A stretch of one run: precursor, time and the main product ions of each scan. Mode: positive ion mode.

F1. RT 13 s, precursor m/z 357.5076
m/z 145.016;24%, 155.022;16%, 157.019;15%, 158.039;18%, 163.025;14%, 175.041;19%, 179.019;18%, 185.032;23%, 186.031;20%, 187.031;25%, 189.043;36%, 203.040;30%, 204.039;15%, 205.037;29%, 223.047;16%, 227.037;16%, 245.051;62%, 246.054;42%, 247.050;100%, 248.048;26%, 259.054;14%, 263.060;41%, 264.063;30%, 265.060;58%, 290.067;16%, 306.078;15%, 307.066;23%, 348.082;13%.

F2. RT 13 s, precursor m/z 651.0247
m/z 91.033;15%, 91.056;11%, 164.985;9%, 165.066;12%, 184.078;17%, 201.069;11%, 245.056;30%, 246.051;19%, 257.049;18%, 258.111;100%, 261.022;10%, 263.072;22%, 282.092;12%, 286.077;14%, 304.927;11%, 305.068;66%, 306.078;14%, 312.104;31%, 353.087;12%, 361.996;9%, 362.101;19%, 366.098;14%, 383.108;19%, 412.061;11%.

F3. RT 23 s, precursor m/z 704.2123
m/z 145.050;5%, 163.060;12%, 272.064;3%, 281.071;2%, 325.112;5%, 353.092;5%, 362.097;36%, 363.098;3%, 365.105;100%, 366.109;5%.

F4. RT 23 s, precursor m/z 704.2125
m/z 145.049;5%, 163.060;12%, 272.064;3%, 325.113;5%, 353.091;6%, 362.096;37%, 363.098;3%, 365.106;100%, 366.109;5%.

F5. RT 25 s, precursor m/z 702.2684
m/z 127.039;4%, 145.050;12%, 163.060;40%, 164.062;2%, 200.044;3%, 272.066;5%, 281.071;4%, 325.112;15%, 326.119;2%, 343.121;5%, 353.091;14%, 362.097;100%, 363.101;6%, 365.105;8%.

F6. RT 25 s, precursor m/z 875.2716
m/z 281.075;2%, 353.091;4%, 362.096;100%, 363.098;6%, 364.100;2%, 533.155;11%, 534.153;3%.

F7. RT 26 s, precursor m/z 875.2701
m/z 353.091;6%, 362.097;100%, 363.100;8%, 533.153;10%, 533.655;3%, 534.156;2%.

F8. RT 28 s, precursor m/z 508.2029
m/z 103.055;2%, 120.080;100%, 121.085;7%, 131.050;4%, 149.062;3%, 166.086;65%, 167.090;7%, 365.104;9%.

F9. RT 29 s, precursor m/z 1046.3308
m/z 163.058;6%, 325.111;6%, 343.124;3%, 360.149;3%, 362.096;100%, 363.098;7%, 365.105;17%, 533.153;40%, 533.656;14%, 534.155;11%, 534.658;3%.

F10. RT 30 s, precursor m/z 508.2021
m/z 85.030;2%, 120.081;100%, 121.083;7%, 131.049;4%, 149.060;10%, 166.086;74%, 167.089;8%, 365.105;6%.

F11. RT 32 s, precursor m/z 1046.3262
m/z 163.059;5%, 325.114;6%, 343.125;2%, 362.096;100%, 363.100;8%, 364.096;3%, 365.103;13%, 533.154;42%, 533.656;22%, 534.158;7%, 534.660;2%.

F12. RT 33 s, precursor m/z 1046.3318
m/z 163.060;5%, 325.111;6%, 343.122;3%, 362.097;100%, 363.101;10%, 364.098;3%, 365.104;16%, 533.153;36%, 533.657;14%, 534.156;4%, 704.213;2%.

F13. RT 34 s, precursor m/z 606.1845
m/z 129.050;8%, 170.999;5%, 174.032;5%, 182.028;7%, 191.040;27%, 200.046;11%, 200.178;6%, 215.026;6%, 231.018;7%, 242.054;7%, 261.036;5%, 263.065;9%, 264.071;40%, 269.019;5%, 272.065;20%, 281.075;6%, 319.875;5%, 321.048;13%, 333.043;5%, 344.082;13%, 349.123;5%, 353.095;28%, 362.096;100%, 363.101;12%, 365.102;20%, 426.132;5%, 435.126;45%, 560.767;7%.

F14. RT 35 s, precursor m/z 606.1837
m/z 91.036;4%, 97.028;4%, 171.023;3%, 191.041;7%, 200.050;8%, 209.046;4%, 227.047;4%, 242.050;5%, 251.061;4%, 263.063;9%, 264.068;15%, 272.065;15%, 279.036;5%, 280.129;5%, 281.064;6%, 284.998;3%, 297.050;4%, 321.055;7%, 329.029;3%, 344.091;5%, 345.088;8%, 353.090;14%, 362.095;100%, 363.105;10%, 365.098;5%, 372.150;4%, 435.129;20%, 435.651;4%.

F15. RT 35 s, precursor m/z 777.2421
m/z 127.033;4%, 157.078;5%, 182.031;3%, 216.989;4%, 261.021;4%, 264.072;15%, 272.068;7%, 337.016;7%, 344.085;3%, 344.114;4%, 345.101;3%, 353.086;10%, 362.099;100%, 363.107;8%, 364.088;3%, 365.120;4%, 379.039;4%, 397.038;12%, 398.050;6%, 415.053;5%, 433.029;24%, 434.028;6%, 435.016;8%, 435.124;80%, 436.018;5%, 436.128;10%, 437.011;4%, 564.118;3%.

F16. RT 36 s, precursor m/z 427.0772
m/z 98.973;9%, 138.057;7%, 152.989;16%, 158.997;23%, 161.012;9%, 170.997;14%, 177.007;11%, 185.020;8%, 191.038;9%, 194.996;10%, 195.024;6%, 196.017;5%, 201.006;33%, 203.019;21%, 213.008;9%, 237.025;13%, 261.029;100%, 261.175;8%, 270.002;7%, 279.036;89%, 280.046;6%, 297.048;11%, 307.040;16%, 321.050;6%, 336.106;10%, 356.342;6%, 362.098;6%, 365.102;7%.

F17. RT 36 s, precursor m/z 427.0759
m/z 97.030;5%, 152.994;8%, 158.998;6%, 161.033;8%, 162.043;5%, 170.033;9%, 176.119;6%, 177.008;13%, 179.028;8%, 182.036;9%, 185.011;5%, 189.003;15%, 194.993;9%, 201.006;12%, 203.020;6%, 207.021;7%, 213.010;6%, 219.020;13%, 234.991;6%, 237.029;20%, 245.060;8%, 255.033;11%, 261.028;79%, 279.038;100%, 280.046;16%, 282.045;8%, 297.047;10%, 381.066;5%.

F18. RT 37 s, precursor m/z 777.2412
m/z 193.984;3%, 261.021;4%, 264.065;8%, 272.067;6%, 276.999;6%, 295.018;4%, 321.050;4%, 337.015;8%, 344.093;3%, 353.092;8%, 362.099;100%, 363.104;4%, 364.096;6%, 365.101;8%, 366.106;3%, 367.050;3%, 387.472;3%, 397.044;12%, 415.056;3%, 433.021;19%, 434.025;4%, 435.019;14%, 435.125;64%, 436.135;5%, 450.059;5%, 457.114;3%, 483.114;3%, 619.118;3%.

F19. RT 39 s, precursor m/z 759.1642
m/z 170.998;7%, 261.031;15%, 262.032;12%, 279.039;55%, 310.704;5%, 311.983;7%, 315.043;7%, 321.050;63%, 322.049;7%, 360.956;6%, 362.097;9%, 365.112;8%, 382.172;6%, 393.025;5%, 393.067;18%, 417.047;42%, 419.040;18%, 420.068;5%, 435.059;40%, 437.052;14%, 483.100;100%, 483.173;6%, 484.105;23%, 485.107;12%, 572.583;6%, 603.145;57%, 604.147;17%, 605.164;8%.

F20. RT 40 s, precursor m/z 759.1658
m/z 256.977;5%, 261.031;15%, 278.975;6%, 279.040;51%, 280.037;7%, 291.040;7%, 321.053;69%, 322.055;12%, 391.072;5%, 393.063;6%, 394.074;7%, 417.044;28%, 419.048;10%, 435.056;37%, 436.068;9%, 437.046;18%, 440.042;5%, 441.099;12%, 450.016;6%, 483.104;100%, 483.222;6%, 484.114;10%, 485.103;6%, 495.035;7%, 603.140;59%, 604.148;16%, 623.513;7%, 724.211;6%.

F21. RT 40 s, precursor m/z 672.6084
m/z 173.024;5%, 182.035;6%, 191.038;28%, 200.046;9%, 263.057;13%, 270.990;6%, 272.062;34%, 279.034;11%, 280.045;6%, 281.073;10%, 302.073;7%, 321.044;11%, 322.063;5%, 323.102;5%, 332.089;10%, 335.065;6%, 344.092;11%, 353.092;43%, 354.102;10%, 362.097;100%, 363.099;12%, 365.107;10%, 366.110;6%, 394.066;6%, 483.100;11%, 622.020;21%, 623.045;9%, 657.086;6%.

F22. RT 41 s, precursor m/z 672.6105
m/z 182.034;9%, 191.039;31%, 200.043;6%, 254.047;9%, 263.061;13%, 268.015;6%, 272.065;18%, 279.039;17%, 281.075;19%, 289.992;6%, 291.044;6%, 321.048;21%, 332.083;11%, 334.969;6%, 344.087;14%, 345.091;6%, 353.088;42%, 354.104;7%, 362.095;100%, 363.066;8%, 363.096;7%, 365.116;8%, 381.068;11%, 406.939;6%, 483.101;8%, 484.518;6%, 602.025;6%, 622.029;7%.

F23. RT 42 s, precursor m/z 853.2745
m/z 147.071;3%, 204.087;6%, 321.046;7%, 352.030;3%, 362.089;3%, 363.104;3%, 365.106;18%, 365.235;3%, 415.978;3%, 417.042;3%, 429.917;4%, 434.031;4%, 435.121;3%, 479.051;3%, 511.162;100%, 512.162;22%, 513.169;4%, 558.989;4%, 559.487;3%, 563.088;4%, 595.925;3%, 607.555;4%, 628.957;3%, 654.962;4%, 776.989;3%.

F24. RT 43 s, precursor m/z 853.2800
m/z 168.071;4%, 169.988;4%, 204.086;10%, 233.078;6%, 261.022;4%, 305.088;3%, 321.047;6%, 342.963;4%, 351.013;4%, 365.103;20%, 366.109;3%, 381.067;4%, 393.096;4%, 400.473;5%, 436.134;5%, 442.987;3%, 460.500;3%, 471.547;6%, 497.977;4%, 508.148;5%, 511.162;100%, 512.166;8%, 513.174;4%, 532.041;4%, 565.057;4%, 603.181;3%, 636.650;6%, 739.086;4%.

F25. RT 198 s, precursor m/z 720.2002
m/z 84.082;21%, 102.055;35%, 129.102;22%, 175.118;48%, 183.149;100%, 199.071;25%, 217.085;22%, 227.113;26%, 284.163;20%, 340.189;23%, 477.222;30%, 500.286;25%, 550.331;22%, 550.673;29%, 575.923;32%, 576.257;25%, 576.925;22%, 588.004;40%, 622.020;20%, 629.317;22%, 645.969;20%, 683.401;21%, 692.385;56%, 693.793;35%, 694.290;27%, 698.342;20%, 715.718;21%, 716.363;21%.

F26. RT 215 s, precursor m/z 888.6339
m/z 102.058;11%, 120.079;19%, 129.108;4%, 145.055;4%, 161.094;4%, 183.149;38%, 189.121;10%, 191.119;7%, 211.142;24%, 212.148;8%, 217.085;4%, 219.114;10%, 220.114;4%, 241.080;5%, 284.165;4%, 286.176;100%, 287.176;9%, 348.149;4%, 365.714;5%, 369.186;6%, 385.243;8%, 392.374;4%, 430.161;4%, 676.316;5%, 764.110;5%, 824.395;4%, 840.659;4%, 885.655;6%.

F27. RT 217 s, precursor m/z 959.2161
m/z 102.056;3%, 183.149;18%, 199.069;2%, 211.144;24%, 284.168;3%, 286.177;100%, 287.182;20%, 288.179;3%, 385.242;6%, 734.582;2%, 787.868;5%, 858.406;5%, 858.656;5%, 858.911;6%, 859.400;3%, 887.929;3%, 888.202;3%, 888.431;3%, 912.950;2%.

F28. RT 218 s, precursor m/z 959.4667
m/z 86.095;2%, 143.118;3%, 171.114;5%, 183.149;28%, 184.148;3%, 189.123;8%, 211.144;22%, 212.149;2%, 214.082;2%, 252.131;3%, 286.177;100%, 287.179;21%, 300.159;2%, 385.245;6%, 401.244;3%, 729.347;3%, 858.406;7%, 858.674;3%, 858.896;12%, 859.160;2%, 859.400;2%, 888.173;3%, 888.419;3%.

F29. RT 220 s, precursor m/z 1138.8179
m/z 62.984;4%, 183.148;22%, 189.122;13%, 201.085;5%, 211.146;23%, 261.130;5%, 286.176;100%, 287.185;10%, 385.247;25%, 498.278;5%, 704.286;5%, 725.015;5%, 853.856;5%, 899.644;5%, 920.736;5%, 923.716;4%, 935.854;5%, 966.982;6%, 977.056;8%, 1009.982;10%, 1035.562;5%, 1039.239;5%, 1042.491;4%, 1042.984;5%, 1067.520;10%, 1067.781;11%, 1068.030;6%, 1068.264;6%.

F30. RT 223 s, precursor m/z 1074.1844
m/z 86.098;3%, 183.149;11%, 184.153;5%, 189.122;3%, 211.144;28%, 212.146;5%, 244.089;5%, 286.176;100%, 287.181;13%, 385.244;8%, 622.798;3%, 686.401;3%, 768.859;3%, 772.361;3%, 813.681;3%, 815.413;3%, 844.081;3%, 845.715;4%, 868.377;3%, 934.846;4%, 940.099;4%, 940.432;4%, 945.827;3%, 946.444;3%, 979.128;8%, 979.478;4%, 979.785;5%, 1011.816;4%.

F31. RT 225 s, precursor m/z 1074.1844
m/z 183.146;23%, 184.154;7%, 189.125;5%, 204.088;6%, 211.144;22%, 284.159;4%, 286.176;100%, 287.178;20%, 288.177;7%, 385.242;7%, 609.347;4%, 614.753;5%, 658.281;5%, 686.398;5%, 761.349;5%, 766.315;4%, 812.700;7%, 869.117;5%, 893.409;5%, 894.386;4%, 896.731;5%, 902.390;5%, 940.429;5%, 940.763;5%, 946.096;5%, 946.428;6%, 979.126;11%, 1014.579;4%.

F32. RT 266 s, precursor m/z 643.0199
m/z 116.126;57%, 117.001;50%, 117.072;62%, 120.081;81%, 167.002;51%, 197.167;48%, 220.953;61%, 240.156;60%, 299.179;51%, 309.982;60%, 317.990;53%, 331.949;52%, 346.947;51%, 388.813;61%, 389.980;75%, 390.931;54%, 391.083;53%, 392.201;62%, 434.967;51%, 485.328;52%, 507.947;58%, 509.792;50%, 550.421;66%, 602.007;100%, 614.850;67%, 615.324;55%, 621.307;49%, 623.043;72%.

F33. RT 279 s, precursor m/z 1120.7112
m/z 183.148;45%, 211.145;39%, 226.118;100%, 233.127;22%, 245.127;45%, 268.164;38%, 282.180;28%, 318.143;37%, 324.226;26%, 339.242;21%, 340.162;53%, 344.195;22%, 367.232;39%, 410.242;47%, 411.237;21%, 437.218;36%, 453.246;40%, 465.214;28%, 473.239;44%, 566.332;29%, 567.328;24%, 578.310;31%, 677.400;24%, 889.546;22%, 1037.548;24%, 1038.043;21%, 1038.551;21%, 1088.511;22%.

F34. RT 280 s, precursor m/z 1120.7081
m/z 169.096;34%, 183.150;69%, 198.124;51%, 211.144;84%, 217.132;32%, 226.119;100%, 227.107;31%, 227.118;34%, 233.127;29%, 245.127;73%, 268.165;58%, 282.181;43%, 318.143;35%, 340.163;98%, 344.197;31%, 367.232;58%, 410.240;71%, 437.220;32%, 453.243;58%, 465.211;31%, 473.237;55%, 566.330;45%, 578.297;63%, 579.309;32%, 776.469;38%, 1030.533;31%, 1037.554;54%, 1038.057;42%.

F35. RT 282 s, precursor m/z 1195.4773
m/z 169.096;32%, 183.152;42%, 198.124;28%, 211.145;63%, 226.116;100%, 233.128;33%, 245.132;26%, 261.124;26%, 268.165;55%, 282.179;42%, 318.144;32%, 340.158;53%, 344.196;37%, 367.234;53%, 410.245;45%, 437.217;50%, 453.241;39%, 465.221;32%, 473.245;29%, 480.319;26%, 566.328;36%, 578.322;38%, 1038.047;29%, 1038.549;28%, 1135.604;53%, 1136.109;63%, 1136.614;61%, 1137.105;25%.

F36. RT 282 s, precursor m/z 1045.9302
m/z 86.095;18%, 110.071;14%, 115.085;20%, 169.097;51%, 183.153;16%, 211.145;50%, 212.150;15%, 217.134;13%, 226.119;100%, 245.135;27%, 268.162;36%, 340.159;27%, 367.240;17%, 410.238;22%, 437.214;19%, 453.247;16%, 465.211;20%, 473.240;34%, 480.321;14%, 566.320;17%, 600.273;20%, 620.833;14%, 677.414;16%, 776.458;23%, 889.539;26%, 925.493;20%, 925.994;17%, 1037.551;15%.

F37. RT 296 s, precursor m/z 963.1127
m/z 86.098;14%, 110.072;14%, 115.086;10%, 129.104;10%, 138.054;19%, 169.133;15%, 171.148;12%, 183.151;28%, 197.128;16%, 198.121;20%, 199.142;16%, 204.086;14%, 211.139;14%, 226.117;100%, 226.155;37%, 227.096;13%, 227.123;12%, 240.097;13%, 280.159;10%, 295.180;21%, 323.169;18%, 325.191;19%, 354.181;16%, 366.137;12%, 507.219;21%, 598.298;12%, 624.369;18%, 741.387;16%.

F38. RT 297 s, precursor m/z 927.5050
m/z 115.088;31%, 126.057;15%, 129.101;20%, 138.059;15%, 169.133;21%, 183.149;41%, 198.122;31%, 211.143;46%, 226.119;100%, 226.157;25%, 227.102;22%, 227.123;25%, 243.150;16%, 261.120;19%, 268.164;16%, 282.186;14%, 318.147;15%, 323.164;18%, 327.169;15%, 354.173;19%, 410.239;22%, 425.242;17%, 453.239;18%, 473.240;15%, 511.285;20%, 598.309;15%, 624.367;16%, 729.414;16%.

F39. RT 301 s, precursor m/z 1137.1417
m/z 129.101;15%, 136.073;18%, 169.097;12%, 183.149;32%, 197.130;17%, 198.125;30%, 211.144;49%, 226.117;100%, 227.116;22%, 230.113;13%, 260.103;12%, 268.164;18%, 309.151;14%, 323.171;24%, 327.164;14%, 339.202;16%, 354.182;16%, 410.242;17%, 422.230;20%, 436.254;25%, 470.238;19%, 473.239;17%, 511.285;21%, 566.327;11%, 572.326;15%, 624.379;18%, 788.424;14%, 889.542;14%.

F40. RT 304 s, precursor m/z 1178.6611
m/z 110.072;9%, 136.074;12%, 159.092;9%, 183.149;26%, 198.124;9%, 211.143;18%, 226.117;100%, 227.123;10%, 245.129;9%, 257.123;8%, 305.160;10%, 323.172;21%, 327.165;14%, 341.181;53%, 342.184;19%, 436.258;18%, 440.258;9%, 452.286;10%, 470.237;11%, 511.290;10%, 533.304;11%, 598.297;11%, 624.368;16%, 905.484;18%, 906.495;11%, 946.526;14%, 1059.614;15%, 1060.634;11%.

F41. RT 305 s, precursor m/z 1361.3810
m/z 101.074;26%, 169.098;30%, 183.148;49%, 198.123;35%, 211.144;87%, 226.118;100%, 245.129;25%, 268.170;18%, 282.181;31%, 318.175;17%, 323.171;18%, 324.224;29%, 326.182;19%, 339.237;22%, 340.161;24%, 342.195;18%, 354.173;18%, 367.234;50%, 410.237;46%, 422.238;20%, 436.254;68%, 453.242;30%, 473.243;24%, 480.331;29%, 511.289;23%, 624.372;45%, 905.500;18%, 1143.655;22%.

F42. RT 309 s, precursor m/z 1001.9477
m/z 110.072;21%, 115.086;26%, 129.100;27%, 169.133;22%, 183.149;47%, 197.124;14%, 211.145;40%, 226.119;100%, 230.113;13%, 245.126;14%, 261.120;18%, 268.130;16%, 268.164;15%, 280.159;22%, 282.184;26%, 286.137;20%, 318.147;16%, 325.185;21%, 327.168;14%, 382.219;14%, 396.218;18%, 436.257;36%, 453.246;30%, 589.273;16%, 596.375;15%, 624.371;24%, 677.389;14%, 903.248;15%.

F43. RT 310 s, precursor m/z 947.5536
m/z 115.087;22%, 136.075;15%, 169.099;15%, 183.148;49%, 198.121;23%, 211.143;64%, 217.133;18%, 226.117;100%, 226.153;16%, 227.120;23%, 245.130;15%, 282.177;16%, 294.180;15%, 309.155;15%, 318.141;13%, 323.173;19%, 340.161;23%, 340.192;16%, 354.179;19%, 436.262;15%, 437.254;14%, 453.249;28%, 470.241;15%, 480.319;15%, 511.294;14%, 566.329;14%, 578.297;20%, 624.372;18%.

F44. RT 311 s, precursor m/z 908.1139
m/z 101.069;11%, 110.071;12%, 115.085;16%, 183.149;36%, 197.136;11%, 198.125;33%, 211.142;52%, 217.136;15%, 226.118;100%, 226.152;19%, 227.119;12%, 228.134;10%, 233.129;16%, 268.167;16%, 323.169;19%, 324.229;11%, 339.202;11%, 340.190;10%, 354.172;16%, 410.241;11%, 444.900;12%, 453.242;10%, 470.236;10%, 507.226;13%, 511.289;14%, 578.302;11%, 624.370;10%, 663.427;10%.

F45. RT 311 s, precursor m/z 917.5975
m/z 101.073;13%, 110.073;21%, 183.148;54%, 198.123;23%, 211.146;47%, 212.150;18%, 217.135;12%, 226.118;100%, 226.157;15%, 227.124;13%, 268.130;15%, 323.172;32%, 325.186;12%, 327.164;26%, 354.172;17%, 436.256;19%, 440.250;12%, 444.235;14%, 453.250;19%, 507.221;22%, 511.284;13%, 598.308;13%, 624.367;17%, 626.386;13%, 640.377;18%, 697.368;20%, 729.408;12%, 753.446;17%.

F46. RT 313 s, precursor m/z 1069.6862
m/z 136.076;24%, 183.152;51%, 211.143;65%, 226.119;100%, 242.149;20%, 245.127;21%, 261.127;21%, 312.191;19%, 323.173;46%, 325.182;18%, 327.167;33%, 354.177;23%, 436.256;35%, 453.245;27%, 470.238;24%, 483.291;23%, 484.784;22%, 507.223;20%, 511.292;32%, 598.295;29%, 624.377;23%, 640.378;35%, 640.883;20%, 721.413;20%, 753.438;23%, 862.485;18%, 893.995;22%, 1059.640;21%.

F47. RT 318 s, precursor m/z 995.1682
m/z 101.072;19%, 115.088;16%, 159.090;17%, 181.101;16%, 183.149;66%, 211.142;71%, 212.150;22%, 217.130;18%, 226.118;100%, 245.126;17%, 268.130;16%, 268.168;15%, 323.170;57%, 324.230;17%, 327.164;18%, 340.161;16%, 354.174;33%, 410.241;17%, 422.240;21%, 436.244;23%, 453.241;18%, 453.318;18%, 466.274;23%, 511.285;16%, 570.297;16%, 572.318;18%, 624.376;20%, 873.546;16%.

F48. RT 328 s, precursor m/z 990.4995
m/z 115.088;13%, 129.102;24%, 183.150;61%, 198.124;25%, 205.117;11%, 211.142;37%, 226.118;100%, 226.151;16%, 227.112;13%, 257.133;12%, 305.168;15%, 309.153;15%, 323.170;17%, 354.175;16%, 355.179;12%, 415.265;11%, 420.239;14%, 453.236;14%, 470.242;12%, 473.239;12%, 511.287;12%, 566.318;14%, 567.335;13%, 575.337;14%, 624.373;13%, 640.380;15%, 890.567;15%, 984.292;12%.

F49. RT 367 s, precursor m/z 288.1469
m/z 93.092;7%, 107.086;6%, 131.001;7%, 133.033;12%, 149.131;4%, 151.018;5%, 153.016;4%, 157.015;4%, 206.189;7%, 211.101;17%, 221.112;4%, 229.115;24%, 233.085;6%, 247.123;43%, 247.161;4%, 248.127;6%, 265.132;100%, 266.142;5%, 269.128;6%, 283.152;7%.

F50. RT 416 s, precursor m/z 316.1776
m/z 105.034;4%, 121.102;2%, 126.968;2%, 130.998;2%, 135.012;2%, 150.974;2%, 151.033;2%, 186.039;2%, 195.069;3%, 219.175;2%, 227.065;2%, 229.054;3%, 239.131;27%, 240.130;2%, 257.142;24%, 269.082;2%, 273.928;2%, 275.152;100%, 276.154;18%, 277.162;4%, 280.145;2%, 291.126;7%, 293.161;25%, 295.131;2%, 311.173;3%, 314.293;2%.

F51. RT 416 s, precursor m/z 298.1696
m/z 84.960;7%, 108.993;5%, 110.972;4%, 138.097;6%, 149.936;4%, 150.024;4%, 150.052;5%, 155.070;5%, 178.999;4%, 205.073;4%, 209.169;4%, 215.018;5%, 219.135;5%, 239.130;22%, 241.176;4%, 255.137;5%, 257.144;39%, 258.142;12%, 263.116;5%, 275.152;100%, 276.154;13%, 279.145;9%, 279.188;4%, 280.145;7%, 293.164;45%, 294.164;7%.

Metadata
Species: Homo sapiens
MS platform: maXis
Clinical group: healthy
Material: breast milk
Extract: methanol-water (4:1)
Method: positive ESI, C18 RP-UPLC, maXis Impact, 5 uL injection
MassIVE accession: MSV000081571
